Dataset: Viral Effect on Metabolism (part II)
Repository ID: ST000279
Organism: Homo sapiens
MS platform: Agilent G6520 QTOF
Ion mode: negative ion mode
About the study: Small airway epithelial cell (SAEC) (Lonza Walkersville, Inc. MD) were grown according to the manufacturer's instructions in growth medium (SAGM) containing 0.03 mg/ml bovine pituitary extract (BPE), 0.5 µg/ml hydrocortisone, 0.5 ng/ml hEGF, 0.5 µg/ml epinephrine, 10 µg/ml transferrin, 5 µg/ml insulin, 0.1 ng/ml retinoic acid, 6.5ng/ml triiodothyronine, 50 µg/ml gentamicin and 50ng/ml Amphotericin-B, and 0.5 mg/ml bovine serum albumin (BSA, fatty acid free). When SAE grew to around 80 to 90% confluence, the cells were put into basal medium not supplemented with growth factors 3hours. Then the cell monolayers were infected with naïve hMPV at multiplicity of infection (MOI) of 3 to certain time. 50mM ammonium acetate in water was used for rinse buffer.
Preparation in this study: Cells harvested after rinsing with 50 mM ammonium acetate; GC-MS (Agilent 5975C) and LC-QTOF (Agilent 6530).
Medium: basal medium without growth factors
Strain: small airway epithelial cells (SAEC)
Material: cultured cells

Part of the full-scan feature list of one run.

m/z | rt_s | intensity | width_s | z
156.948 | 1059 | 3.1e3 | 83 | -
202.055 | 1072 | 3.0e3 | 315 | 1
197.041 | 1074 | 2.9e4 | 10 | -
191.022 | 1074 | 3.0e3 | 15 | -
116.027 | 1075 | 3.7e3 | 11 | -
476.335 | 1077 | 6.6e3 | 547 | -
276.223 | 1081 | 6.1e3 | 428 | -
433.296 | 1084 | 3.7e4 | 606 | -
253.070 | 1086 | 3.6e3 | 25 | -
489.282 | 1087 | 3.0e3 | 26 | -
450.315 | 1089 | 4.1e3 | 330 | -
408.281 | 1092 | 7.6e3 | 537 | -
364.238 | 1095 | 3.4e3 | 481 | -
489.290 | 1098 | 2.9e3 | 13 | -
982.995 | 1099 | 1.9e4 | 4 | 1
955.972 | 1099 | 3.6e3 | 4 | -
120.036 | 1099 | 3.0e3 | 87 | -
253.073 | 1101 | 3.0e3 | 7 | -
489.285 | 1108 | 2.8e3 | 20 | -
304.172 | 1111 | 2.9e3 | 338 | -
249.025 | 1116 | 3.3e3 | 11 | -
423.277 | 1116 | 2.8e3 | 50 | -
253.070 | 1117 | 4.0e3 | 31 | 1
463.293 | 1118 | 3.4e3 | 143 | -
441.041 | 1127 | 1.1e4 | 12 | -
249.026 | 1132 | 3.4e3 | 71 | -
489.284 | 1135 | 2.9e3 | 54 | -
247.054 | 1139 | 4.1e3 | 12 | 1
407.280 | 1142 | 2.5e4 | 589 | -
275.221 | 1157 | 3.6e4 | 520 | -
120.036 | 1162 | 2.8e3 | 163 | -
253.071 | 1166 | 3.9e3 | 36 | -
318.262 | 1170 | 6.3e3 | 438 | -
423.277 | 1184 | 2.7e3 | 56 | -
463.297 | 1185 | 3.2e3 | 14 | -
489.282 | 1193 | 2.8e3 | 14 | -
435.286 | 1197 | 5.3e3 | 166 | -
249.024 | 1200 | 3.0e3 | 11 | -
489.288 | 1202 | 2.8e3 | 15 | -
253.069 | 1203 | 4.1e3 | 36 | 1
249.027 | 1216 | 3.6e3 | 61 | -
196.996 | 1231 | 4.7e3 | 575 | -
423.277 | 1250 | 2.8e3 | 108 | -
463.291 | 1256 | 2.7e3 | 29 | -
461.290 | 1265 | 2.7e3 | 328 | -
247.052 | 1266 | 4.7e3 | 334 | -
132.936 | 1293 | 3.2e3 | 475 | -
463.294 | 1294 | 2.8e3 | 19 | -
247.050 | 1314 | 4.6e3 | 14 | -
174.061 | 1329 | 2.9e3 | 8 | -
120.036 | 1365 | 2.9e3 | 127 | -
176.932 | 1369 | 2.8e3 | 60 | -
116.963 | 1374 | 4.4e3 | 415 | -
247.052 | 1378 | 4.9e3 | 87 | -
325.021 | 1380 | 2.9e3 | 317 | -
259.922 | 1380 | 2.9e3 | 304 | -
210.917 | 1397 | 4.4e3 | 235 | -
194.941 | 1400 | 7.8e3 | 428 | -
271.079 | 1401 | 2.7e3 | 245 | 1
249.027 | 1406 | 3.7e3 | 163 | -
253.070 | 1408 | 5.2e3 | 185 | -
338.897 | 1409 | 3.9e3 | 264 | -
396.865 | 1412 | 8.3e3 | 237 | -
247.053 | 1425 | 4.9e3 | 19 | 1
192.904 | 1431 | 3.0e3 | 280 | -
271.078 | 1434 | 2.9e3 | 25 | -
258.922 | 1439 | 1.2e4 | 351 | -
335.902 | 1439 | 5.1e3 | 268 | -
356.995 | 1440 | 3.6e3 | 253 | -
136.938 | 1441 | 2.6e4 | 357 | -
336.899 | 1444 | 2.0e4 | 280 | -
982.995 | 1444 | 1.8e4 | 4 | 1
1176.234 | 1444 | 5.5e3 | 4 | 1
955.973 | 1444 | 4.0e3 | 4 | -
284.268 | 1444 | 2.8e3 | 113 | -
474.842 | 1447 | 4.3e3 | 229 | -
286.913 | 1447 | 3.5e3 | 264 | -
210.919 | 1448 | 4.7e3 | 174 | -
120.037 | 1450 | 3.3e3 | 28 | -
247.054 | 1451 | 5.0e3 | 11 | -
208.936 | 1456 | 3.1e3 | 253 | -
155.948 | 1462 | 1.1e4 | 353 | -
337.899 | 1463 | 5.4e3 | 253 | -
186.975 | 1465 | 5.7e3 | 326 | -
173.959 | 1473 | 1.6e4 | 387 | -
257.926 | 1477 | 3.5e3 | 332 | -
414.873 | 1479 | 2.7e3 | 196 | -
292.892 | 1480 | 2.2e4 | 257 | -
253.021 | 1484 | 1.3e4 | 560 | -
138.938 | 1486 | 3.2e3 | 302 | -
172.959 | 1488 | 1.5e5 | 404 | -
214.915 | 1488 | 3.9e3 | 291 | -
249.027 | 1488 | 3.5e3 | 50 | -
232.926 | 1489 | 3.8e4 | 320 | -
174.957 | 1489 | 1.4e4 | 387 | -
312.987 | 1489 | 6.8e3 | 277 | -
247.052 | 1489 | 5.1e3 | 68 | -
370.868 | 1499 | 5.2e3 | 212 | -
154.948 | 1500 | 9.2e4 | 398 | -
325.022 | 1502 | 3.1e3 | 139 | -
234.924 | 1503 | 5.7e3 | 307 | -
233.925 | 1507 | 7.0e3 | 284 | -
352.858 | 1508 | 4.7e3 | 236 | -
271.079 | 1508 | 2.9e3 | 86 | 1
274.882 | 1530 | 4.1e3 | 253 | -
293.892 | 1531 | 4.8e3 | 245 | -
176.935 | 1534 | 2.8e3 | 8 | -
294.891 | 1535 | 4.1e3 | 236 | 1
412.825 | 1540 | 2.8e3 | 160 | -
311.902 | 1540 | 2.7e3 | 214 | -
271.077 | 1545 | 2.8e3 | 5 | -
390.965 | 1547 | 2.8e3 | 204 | -
156.947 | 1550 | 8.5e3 | 365 | -
176.933 | 1552 | 2.8e3 | 18 | -
271.078 | 1553 | 3.0e3 | 8 | -
192.905 | 1561 | 2.8e3 | 94 | -
285.048 | 1562 | 1.5e4 | 527 | -
310.902 | 1564 | 9.8e3 | 265 | -
249.027 | 1564 | 3.6e3 | 8 | -
247.052 | 1567 | 5.3e3 | 74 | -
120.036 | 1567 | 3.1e3 | 118 | -
253.070 | 1569 | 5.8e3 | 164 | -
345.014 | 1571 | 5.1e3 | 223 | -
271.032 | 1572 | 8.6e3 | 306 | 1
271.079 | 1572 | 3.2e3 | 15 | -
330.998 | 1573 | 5.3e3 | 257 | -
286.049 | 1573 | 3.3e3 | 340 | -
121.038 | 1578 | 4.3e4 | 6 | 1
292.907 | 1578 | 2.1e4 | 6 | -
193.065 | 1578 | 6.8e3 | 6 | -
234.936 | 1578 | 5.9e3 | 6 | -
210.929 | 1578 | 4.3e3 | 6 | -
432.285 | 1578 | 2.8e3 | 6 | -
154.957 | 1579 | 9.7e4 | 6 | -
165.030 | 1579 | 4.9e4 | 6 | -
407.300 | 1579 | 1.2e4 | 6 | -
258.936 | 1579 | 1.0e4 | 6 | -
156.956 | 1579 | 8.2e3 | 6 | -
233.059 | 1579 | 6.8e3 | 6 | -
581.396 | 1579 | 6.0e3 | 6 | -
352.876 | 1579 | 4.2e3 | 6 | 1
116.970 | 1579 | 3.4e3 | 6 | -
136.946 | 1580 | 2.6e4 | 6 | -
173.968 | 1580 | 1.8e4 | 6 | -
253.084 | 1580 | 6.5e3 | 6 | -
434.319 | 1580 | 5.3e3 | 6 | -
337.915 | 1580 | 4.4e3 | 6 | -
274.895 | 1580 | 4.2e3 | 6 | -
449.311 | 1580 | 3.7e3 | 6 | -
232.938 | 1581 | 3.8e4 | 6 | -
176.056 | 1581 | 2.3e4 | 6 | -
174.967 | 1581 | 1.4e4 | 6 | -
253.034 | 1581 | 1.4e4 | 6 | 1
155.957 | 1581 | 1.1e4 | 6 | -
285.112 | 1581 | 9.9e3 | 6 | 1
416.290 | 1581 | 5.0e3 | 6 | 1
345.032 | 1581 | 4.7e3 | 6 | -
474.865 | 1581 | 3.8e3 | 6 | 1
59.019 | 1581 | 3.7e3 | 6 | -
174.070 | 1581 | 3.6e3 | 6 | -
338.914 | 1581 | 3.5e3 | 6 | -
476.356 | 1581 | 3.0e3 | 6 | 2
138.946 | 1581 | 2.8e3 | 6 | -
257.940 | 1581 | 2.7e3 | 6 | -
172.969 | 1582 | 1.7e5 | 6 | -
271.046 | 1582 | 8.9e3 | 6 | -
331.015 | 1582 | 5.4e3 | 6 | -
293.906 | 1582 | 4.8e3 | 6 | -
166.033 | 1582 | 4.7e3 | 6 | 1
209.081 | 1582 | 4.6e3 | 6 | -
197.007 | 1582 | 4.6e3 | 6 | -
335.919 | 1582 | 4.3e3 | 6 | -
214.927 | 1582 | 3.3e3 | 6 | -
286.928 | 1582 | 3.1e3 | 6 | -
447.297 | 1582 | 2.8e3 | 6 | -
336.900 | 1585 | 1.5e4 | 15 | -
234.925 | 1585 | 4.9e3 | 22 | -
249.028 | 1585 | 3.5e3 | 15 | -
310.904 | 1586 | 7.7e3 | 16 | -
312.989 | 1586 | 6.2e3 | 33 | 1
396.866 | 1586 | 5.2e3 | 12 | 1
122.035 | 1587 | 3.5e3 | 29 | -
214.916 | 1587 | 3.0e3 | 23 | -
258.923 | 1588 | 1.0e4 | 18 | -
274.883 | 1588 | 3.2e3 | 17 | -
154.950 | 1589 | 9.6e4 | 38 | -
136.939 | 1589 | 2.6e4 | 37 | -
210.918 | 1589 | 4.2e3 | 22 | -
172.961 | 1591 | 1.6e5 | 36 | -
77.042 | 1591 | 2.9e3 | 29 | -
186.977 | 1592 | 5.5e3 | 40 | -
325.021 | 1592 | 3.3e3 | 18 | -
156.949 | 1593 | 8.2e3 | 36 | -
166.025 | 1593 | 4.2e3 | 34 | -
174.959 | 1594 | 1.4e4 | 35 | -
155.950 | 1596 | 1.0e4 | 37 | -
137.939 | 1596 | 3.1e3 | 35 | -
173.960 | 1598 | 1.6e4 | 39 | -
271.034 | 1598 | 1.1e4 | 120 | 1
286.050 | 1598 | 3.9e3 | 224 | -
138.939 | 1598 | 2.8e3 | 38 | -
254.024 | 1602 | 3.3e3 | 251 | -
311.173 | 1604 | 5.2e3 | 9 | 1
571.243 | 1605 | 3.1e3 | 39 | -
609.356 | 1607 | 6.5e3 | 57 | 1
304.173 | 1607 | 4.6e3 | 95 | -
295.184 | 1607 | 4.1e3 | 7 | -
291.217 | 1607 | 2.7e3 | 45 | -
325.187 | 1608 | 6.8e3 | 10 | 1
755.459 | 1608 | 4.8e3 | 129 | -
448.268 | 1608 | 4.5e3 | 27 | -
275.223 | 1609 | 4.9e4 | 48 | -
591.338 | 1609 | 5.8e3 | 67 | -
489.300 | 1609 | 4.3e3 | 26 | -
592.334 | 1609 | 3.6e3 | 77 | 1
490.311 | 1609 | 2.9e3 | 36 | -
416.271 | 1610 | 1.2e4 | 98 | -
607.385 | 1610 | 9.4e3 | 169 | -
315.255 | 1610 | 7.7e3 | 12 | -
365.230 | 1610 | 5.5e3 | 68 | -
475.305 | 1610 | 4.8e3 | 99 | -
287.225 | 1610 | 4.1e3 | 54 | -
487.286 | 1610 | 3.8e3 | 23 | -
423.279 | 1610 | 3.6e3 | 56 | 1
419.277 | 1610 | 3.6e3 | 33 | -
460.308 | 1610 | 3.4e3 | 76 | -
446.282 | 1610 | 2.8e3 | 45 | -
433.298 | 1611 | 6.2e4 | 50 | 1
435.288 | 1611 | 1.0e4 | 56 | -
476.337 | 1611 | 9.1e3 | 51 | -
477.327 | 1611 | 4.3e3 | 48 | -
347.214 | 1611 | 4.2e3 | 34 | -
407.282 | 1612 | 3.5e4 | 50 | -
581.370 | 1612 | 2.1e4 | 64 | 1
449.293 | 1612 | 1.1e4 | 63 | -
230.990 | 1612 | 9.7e3 | 42 | -
318.265 | 1612 | 7.6e3 | 42 | 1
625.398 | 1612 | 3.8e3 | 33 | -
409.281 | 1612 | 3.4e3 | 31 | -
415.276 | 1612 | 3.1e3 | 48 | -
406.251 | 1612 | 3.1e3 | 78 | -
459.312 | 1613 | 8.8e3 | 81 | -
276.225 | 1613 | 7.9e3 | 48 | -
235.184 | 1613 | 7.4e3 | 31 | -
565.327 | 1613 | 3.7e3 | 68 | -
232.181 | 1613 | 3.7e3 | 51 | -
261.129 | 1613 | 3.1e3 | 185 | -
457.293 | 1613 | 2.7e3 | 14 | -
390.256 | 1614 | 1.3e4 | 55 | -
280.986 | 1614 | 1.3e4 | 16 | -
448.268 | 1614 | 4.8e3 | 184 | -
364.240 | 1614 | 4.7e3 | 51 | -
417.272 | 1614 | 3.7e3 | 118 | -
624.407 | 1614 | 3.7e3 | 55 | -
180.996 | 1614 | 3.5e3 | 39 | -
462.294 | 1614 | 3.2e3 | 37 | -
445.291 | 1614 | 3.1e3 | 26 | -
408.283 | 1615 | 1.0e4 | 54 | -
447.277 | 1615 | 9.5e3 | 79 | -
599.380 | 1615 | 7.2e3 | 60 | 1
432.266 | 1615 | 5.1e3 | 236 | -
473.286 | 1615 | 5.1e3 | 81 | -
344.995 | 1615 | 4.3e3 | 19 | -
404.235 | 1615 | 3.1e3 | 124 | -
307.162 | 1616 | 7.1e3 | 10 | 1
463.299 | 1616 | 6.4e3 | 64 | -
583.347 | 1616 | 5.2e3 | 48 | -
301.238 | 1616 | 4.1e3 | 40 | -
330.986 | 1617 | 1.5e4 | 12 | 1
394.978 | 1617 | 1.1e4 | 10 | -
450.315 | 1617 | 5.6e3 | 52 | -
297.234 | 1617 | 3.2e3 | 8 | -
563.355 | 1617 | 2.7e3 | 63 | -
635.366 | 1617 | 2.7e3 | 82 | -
461.296 | 1618 | 7.5e3 | 79 | -
247.056 | 1618 | 4.3e3 | 17 | -
608.385 | 1618 | 4.0e3 | 139 | -
380.979 | 1619 | 6.0e3 | 11 | -
444.974 | 1619 | 5.1e3 | 8 | -
309.176 | 1619 | 3.2e3 | 15 | -
773.470 | 1619 | 3.0e3 | 62 | 1
418.254 | 1620 | 3.5e3 | 160 | -
265.152 | 1621 | 7.0e5 | 10 | 1
439.115 | 1621 | 7.2e3 | 10 | 1
504.235 | 1621 | 5.6e3 | 12 | -
569.218 | 1621 | 4.4e3 | 10 | 1
575.276 | 1621 | 4.1e3 | 8 | -
120.033 | 1621 | 3.2e3 | 61 | -
555.206 | 1622 | 5.7e3 | 12 | 1
414.255 | 1622 | 5.0e3 | 170 | -
335.192 | 1622 | 3.9e3 | 11 | -
430.975 | 1622 | 3.0e3 | 14 | -
594.965 | 1622 | 3.0e3 | 12 | -
544.967 | 1622 | 2.8e3 | 8 | -
644.960 | 1622 | 2.7e3 | 17 | -
538.329 | 1622 | 2.7e3 | 63 | -
279.163 | 1623 | 3.1e3 | 6 | -
271.230 | 1623 | 2.8e3 | 21 | -
281.252 | 1624 | 1.2e4 | 15 | 1
248.976 | 1625 | 1.1e5 | 26 | -
363.221 | 1625 | 4.0e3 | 9 | -
293.182 | 1627 | 3.7e5 | 8 | 1
311.172 | 1627 | 1.2e4 | 10 | 1
467.147 | 1627 | 3.7e3 | 8 | -
583.234 | 1627 | 3.3e3 | 10 | -
325.187 | 1628 | 1.4e4 | 9 | 1
345.002 | 1628 | 3.4e3 | 194 | -
532.268 | 1628 | 3.1e3 | 8 | 1
391.253 | 1629 | 6.4e3 | 43 | -
269.250 | 1629 | 4.5e3 | 9 | -
419.275 | 1629 | 3.0e3 | 7 | -
321.213 | 1630 | 9.7e4 | 7 | 1
339.201 | 1630 | 5.8e3 | 9 | -
225.081 | 1630 | 3.0e3 | 36 | -
283.267 | 1631 | 5.4e4 | 10 | 1
249.978 | 1631 | 3.3e3 | 28 | -
489.298 | 1632 | 3.6e3 | 46 | -
347.212 | 1633 | 3.3e3 | 57 | -
361.192 | 1633 | 2.8e3 | 244 | -
196.997 | 1634 | 6.0e3 | 210 | -
291.105 | 1635 | 3.9e3 | 292 | -
262.077 | 1635 | 3.5e3 | 464 | -
487.287 | 1635 | 3.3e3 | 71 | -
419.265 | 1635 | 2.8e3 | 30 | -
369.105 | 1636 | 2.8e3 | 200 | -
286.105 | 1641 | 2.9e3 | 15 | -
249.030 | 1653 | 6.7e3 | 72 | -
334.146 | 1654 | 2.9e3 | 265 | -
156.951 | 1656 | 3.0e3 | 6 | -
171.105 | 1661 | 3.6e3 | 160 | -
120.035 | 1678 | 3.7e3 | 65 | -
383.124 | 1682 | 2.9e3 | 129 | -
435.281 | 1704 | 3.0e3 | 55 | -
120.035 | 1709 | 3.9e3 | 66 | -
249.029 | 1714 | 6.1e3 | 8 | -
120.037 | 1770 | 3.4e3 | 7 | -
286.103 | 1774 | 3.8e3 | 141 | -
120.035 | 1781 | 3.4e3 | 13 | -
211.068 | 1781 | 2.7e3 | 7 | -
286.049 | 1813 | 2.7e3 | 71 | -
345.001 | 1820 | 2.7e3 | 9 | -
120.035 | 1824 | 3.7e3 | 77 | -
263.044 | 1834 | 3.4e3 | 233 | -
230.992 | 1838 | 3.9e3 | 51 | -
447.277 | 1874 | 2.7e3 | 11 | -
352.038 | 1886 | 2.7e3 | 134 | -
263.043 | 1899 | 3.5e3 | 57 | -
1040.039 | 1912 | 1.2e4 | 4 | 1
1176.235 | 1912 | 1.1e4 | 4 | 1
230.991 | 1917 | 3.9e3 | 41 | -
291.104 | 1924 | 3.2e3 | 37 | -
291.105 | 1931 | 2.9e3 | 15 | -
230.989 | 1935 | 3.6e3 | 7 | -
291.104 | 1958 | 3.0e3 | 39 | -
263.042 | 1967 | 3.3e3 | 13 | -
230.992 | 2010 | 3.8e3 | 129 | -
120.035 | 2031 | 3.7e3 | 13 | -
249.029 | 2080 | 8.9e3 | 369 | -
